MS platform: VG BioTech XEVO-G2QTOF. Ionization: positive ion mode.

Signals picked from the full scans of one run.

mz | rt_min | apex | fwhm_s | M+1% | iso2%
284.815 | 0.85 | 6.8e2 | 1 | - | -
105.113 | 0.85 | 3.9e2 | 1 | - | -
442.708 | 0.85 | 3.7e2 | 1 | - | -
341.853 | 0.85 | 3.7e2 | 1 | - | -
306.946 | 0.85 | 4.8e2 | 1 | - | -
274.784 | 0.85 | 4.7e2 | 1 | - | -
264.842 | 0.85 | 3.9e2 | 1 | - | -
255.895 | 0.85 | 3.5e2 | 1 | - | -
504.612 | 0.85 | 6.3e2 | 1 | - | -
296.065 | 0.85 | 5.3e2 | 0 | - | -
395.781 | 0.85 | 4.6e2 | 1 | - | -
116.891 | 0.85 | 3.6e2 | 1 | - | -
334.696 | 0.86 | 7.0e2 | 1 | - | -
167.021 | 0.86 | 6.0e2 | 1 | - | -
222.030 | 0.86 | 5.0e2 | 1 | - | -
1008.070 | 0.86 | 4.8e2 | 0 | - | -
488.551 | 0.86 | 3.5e2 | 0 | - | -
249.911 | 0.86 | 3.4e2 | 1 | - | -
296.921 | 0.86 | 3.0e2 | 1 | - | -
486.557 | 0.86 | 3.9e2 | 1 | - | -
286.141 | 0.86 | 3.8e2 | 1 | - | -
106.050 | 0.86 | 3.7e2 | 1 | - | -
211.956 | 0.86 | 2.9e2 | 1 | - | -
249.038 | 0.86 | 7.0e2 | 3 | - | -
214.848 | 0.86 | 6.0e2 | 1 | - | -
485.722 | 0.86 | 3.6e2 | 1 | - | -
296.063 | 0.86 | 3.4e2 | 1 | - | -
336.951 | 0.86 | 3.4e2 | 2 | - | -
383.847 | 0.86 | 3.1e2 | 1 | - | -
214.852 | 0.86 | 6.8e2 | 2 | - | -
184.073 | 0.86 | 5.2e2 | 3 | - | -
116.034 | 0.86 | 4.4e2 | 1 | - | -
225.971 | 0.86 | 3.9e2 | 2 | - | -
487.718 | 0.86 | 3.3e2 | 1 | - | -
109.029 | 0.87 | 3.8e2 | 1 | - | -
397.861 | 0.87 | 6.1e2 | 1 | - | -
298.991 | 0.87 | 4.2e2 | 1 | - | -
173.126 | 0.88 | 3.0e2 | 1 | - | -
399.144 | 0.88 | 5.8e2 | 2 | - | -
252.007 | 0.88 | 3.3e2 | 1 | - | -
215.058 | 0.88 | 3.1e2 | 1 | - | -
104.073 | 0.89 | 5.1e2 | 1 | - | -
252.015 | 0.89 | 4.2e2 | 2 | - | -
120.064 | 0.89 | 3.1e2 | 1 | - | -
115.086 | 0.89 | 5.6e2 | 1 | - | -
298.990 | 0.89 | 4.7e2 | 1 | - | -
115.088 | 0.89 | 5.2e2 | 1 | - | -
290.970 | 0.89 | 3.4e2 | 2 | - | -
113.071 | 0.89 | 4.4e2 | 1 | - | -
357.249 | 0.90 | 6.2e2 | 1 | 37 | -
256.128 | 0.90 | 3.1e2 | 1 | - | -
128.950 | 0.91 | 6.2e2 | 2 | - | -
143.082 | 0.91 | 4.1e2 | 2 | - | -
259.903 | 0.91 | 3.1e2 | 2 | - | -
329.865 | 0.92 | 3.4e2 | 1 | - | -
353.085 | 0.92 | 7.3e2 | 1 | - | -
143.079 | 0.92 | 3.2e2 | 1 | - | -
130.966 | 0.92 | 6.4e2 | 2 | - | -
114.971 | 0.92 | 4.2e2 | 1 | - | -
231.026 | 0.92 | 3.8e2 | 2 | - | -
353.088 | 0.93 | 5.8e2 | 1 | 20 | -
293.062 | 0.93 | 3.9e2 | 1 | - | -
384.080 | 0.93 | 4.5e2 | 1 | - | -
335.978 | 0.93 | 3.4e2 | 1 | - | -
305.967 | 0.93 | 3.2e2 | 3 | - | -
517.006 | 0.93 | 3.6e2 | 1 | - | -
109.029 | 0.93 | 3.5e2 | 3 | - | -
106.049 | 0.93 | 3.0e2 | 2 | - | -
397.033 | 0.93 | 3.0e2 | 1 | - | -
433.014 | 0.93 | 3.0e2 | 1 | - | -
409.141 | 0.93 | 3.0e2 | 1 | - | -
158.117 | 0.94 | 6.6e2 | 3 | - | -
147.065 | 0.94 | 5.8e2 | 2 | - | -
347.149 | 0.94 | 4.0e2 | 1 | - | -
738.154 | 0.94 | 6.7e2 | 1 | - | -
495.012 | 0.94 | 4.3e2 | 1 | - | -
175.022 | 0.94 | 3.6e2 | 1 | - | -
433.023 | 0.94 | 3.4e2 | 3 | - | -
111.044 | 0.94 | 6.3e2 | 2 | - | -
97.028 | 0.94 | 6.0e2 | 2 | - | -
335.076 | 0.94 | 5.5e2 | 2 | - | -
306.003 | 0.94 | 5.0e2 | 2 | - | -
323.980 | 0.94 | 4.2e2 | 1 | - | -
837.128 | 0.94 | 3.8e2 | 2 | - | -
142.023 | 0.94 | 3.2e2 | 1 | - | -
572.072 | 0.94 | 3.1e2 | 1 | - | -
351.068 | 0.94 | 3.0e2 | 1 | - | -
129.055 | 0.94 | 6.7e2 | 2 | - | -
69.034 | 0.94 | 6.0e2 | 1 | - | -
134.045 | 0.94 | 5.2e2 | 2 | - | -
138.058 | 0.94 | 4.1e2 | 1 | - | -
578.098 | 0.94 | 3.6e2 | 2 | - | -
837.147 | 0.94 | 3.4e2 | 1 | - | -
325.113 | 0.95 | 7.2e2 | 1 | - | -
384.078 | 0.95 | 5.5e2 | 1 | - | -
139.039 | 0.95 | 5.4e2 | 3 | - | -
163.059 | 0.95 | 4.8e2 | 2 | - | -
279.049 | 0.95 | 3.5e2 | 3 | - | -
543.132 | 0.95 | 3.3e2 | 1 | - | -
118.050 | 0.95 | 3.2e2 | 2 | - | -
203.049 | 0.95 | 7.3e2 | 3 | - | -
723.196 | 0.95 | 3.8e2 | 2 | - | -
131.034 | 0.95 | 3.7e2 | 1 | - | -
524.184 | 0.95 | 3.3e2 | 1 | - | -
346.133 | 0.95 | 3.1e2 | 2 | - | -
576.097 | 0.95 | 7.4e2 | 3 | 31 | -
424.145 | 0.95 | 5.1e2 | 1 | - | -
414.056 | 0.95 | 4.0e2 | 1 | - | -
490.180 | 0.95 | 7.1e2 | 1 | - | -
384.085 | 0.95 | 4.9e2 | 1 | - | -
738.137 | 0.95 | 4.4e2 | 1 | - | -
114.056 | 0.95 | 4.0e2 | 2 | - | -
410.022 | 0.95 | 3.9e2 | 2 | - | -
70.065 | 0.95 | 7.8e2 | 2 | - | -
426.160 | 0.95 | 6.7e2 | 2 | - | -
460.199 | 0.95 | 5.0e2 | 1 | - | -
664.103 | 0.95 | 4.5e2 | 2 | - | -
202.954 | 0.95 | 3.8e2 | 1 | - | -
476.167 | 0.95 | 3.4e2 | 1 | - | -
187.106 | 0.95 | 3.4e2 | 1 | - | -
659.144 | 0.95 | 3.2e2 | 2 | - | -
370.087 | 0.95 | 3.2e2 | 1 | - | -
414.043 | 0.96 | 7.4e2 | 3 | - | -
263.014 | 0.96 | 7.2e2 | 2 | - | -
294.004 | 0.96 | 6.8e2 | 2 | - | -
307.080 | 0.96 | 6.5e2 | 1 | - | -
113.024 | 0.96 | 3.6e2 | 2 | - | -
99.044 | 0.96 | 3.1e2 | 2 | - | -
409.140 | 0.96 | 3.1e2 | 1 | - | -
497.084 | 0.96 | 6.9e2 | 2 | - | -
664.121 | 0.96 | 6.6e2 | 2 | - | -
444.172 | 0.96 | 5.1e2 | 2 | - | -
426.171 | 0.96 | 4.2e2 | 0 | - | -
578.109 | 0.96 | 3.7e2 | 1 | - | -
231.099 | 0.96 | 3.0e2 | 2 | - | -
495.023 | 0.96 | 6.9e2 | 1 | - | -
739.159 | 0.96 | 5.0e2 | 2 | - | -
443.158 | 0.96 | 4.6e2 | 1 | - | -
176.101 | 0.96 | 3.3e2 | 2 | - | -
150.077 | 0.96 | 3.0e2 | 1 | - | -
410.015 | 0.96 | 6.8e2 | 2 | 35 | -
525.192 | 0.96 | 6.1e2 | 1 | - | -
233.055 | 0.96 | 3.9e2 | 1 | - | -
283.203 | 0.96 | 3.4e2 | 2 | - | -
307.082 | 0.96 | 7.1e2 | 0 | - | -
738.162 | 0.96 | 4.6e2 | 1 | - | -
136.063 | 0.96 | 4.3e2 | 2 | - | -
397.044 | 0.96 | 3.8e2 | 1 | - | -
495.066 | 0.96 | 5.4e2 | 2 | 25 | -
613.160 | 0.96 | 5.3e2 | 2 | - | -
325.115 | 0.96 | 4.5e2 | 1 | - | -
696.123 | 0.96 | 3.3e2 | 2 | - | -
304.065 | 0.97 | 5.6e2 | 2 | - | -
144.102 | 0.97 | 4.2e2 | 1 | - | -
130.086 | 0.97 | 3.5e2 | 3 | - | -
138.057 | 0.97 | 3.4e2 | 1 | - | -
131.035 | 0.97 | 2.9e2 | 1 | - | -
129.110 | 0.97 | 5.0e2 | 2 | - | -
205.950 | 0.97 | 3.5e2 | 1 | - | -
495.016 | 0.97 | 5.3e2 | 1 | - | -
150.078 | 0.97 | 3.2e2 | 1 | - | -
70.066 | 0.97 | 3.5e2 | 1 | - | -
263.024 | 0.97 | 3.4e2 | 1 | - | -
346.046 | 0.97 | 7.5e2 | 1 | - | -
160.107 | 0.97 | 7.0e2 | 2 | - | -
379.169 | 0.97 | 5.4e2 | 1 | 36 | -
335.078 | 0.97 | 3.7e2 | 1 | - | -
486.031 | 0.97 | 3.0e2 | 1 | - | -
303.064 | 0.98 | 6.8e2 | 1 | - | -
460.212 | 0.98 | 4.6e2 | 1 | - | -
367.997 | 0.98 | 4.3e2 | 1 | - | -
175.025 | 0.98 | 3.9e2 | 2 | - | -
85.032 | 0.98 | 3.2e2 | 1 | - | -
162.019 | 0.98 | 4.3e2 | 2 | - | -
160.109 | 0.98 | 4.1e2 | 2 | - | -
365.104 | 0.98 | 4.0e2 | 1 | - | -
230.991 | 0.98 | 4.6e2 | 3 | - | -
228.126 | 0.98 | 6.0e2 | 1 | - | -
180.052 | 0.98 | 3.3e2 | 1 | - | -
263.016 | 0.98 | 5.4e2 | 2 | - | -
72.081 | 0.99 | 6.7e2 | 3 | - | -
275.994 | 0.99 | 5.8e2 | 2 | - | -
263.019 | 0.99 | 5.7e2 | 2 | - | -
147.076 | 0.99 | 3.5e2 | 0 | - | -
265.118 | 1.00 | 3.3e2 | 1 | - | -
131.032 | 1.00 | 3.0e2 | 2 | - | -
216.968 | 1.00 | 5.6e2 | 1 | - | -
307.089 | 1.00 | 4.0e2 | 2 | - | -
245.083 | 1.00 | 3.3e2 | 1 | - | -
405.002 | 1.00 | 2.9e2 | 1 | - | -
664.112 | 1.00 | 4.1e2 | 1 | - | -
98.984 | 1.01 | 6.4e2 | 2 | - | -
175.024 | 1.01 | 3.3e2 | 1 | - | -
219.967 | 1.01 | 3.2e2 | 2 | - | -
233.982 | 1.01 | 3.6e2 | 1 | - | -
230.992 | 1.01 | 6.9e2 | 2 | - | -
379.172 | 1.01 | 5.2e2 | 2 | - | -
303.067 | 1.01 | 5.1e2 | 1 | - | -
368.011 | 1.01 | 3.0e2 | 1 | - | -
348.067 | 1.02 | 3.7e2 | 2 | - | -
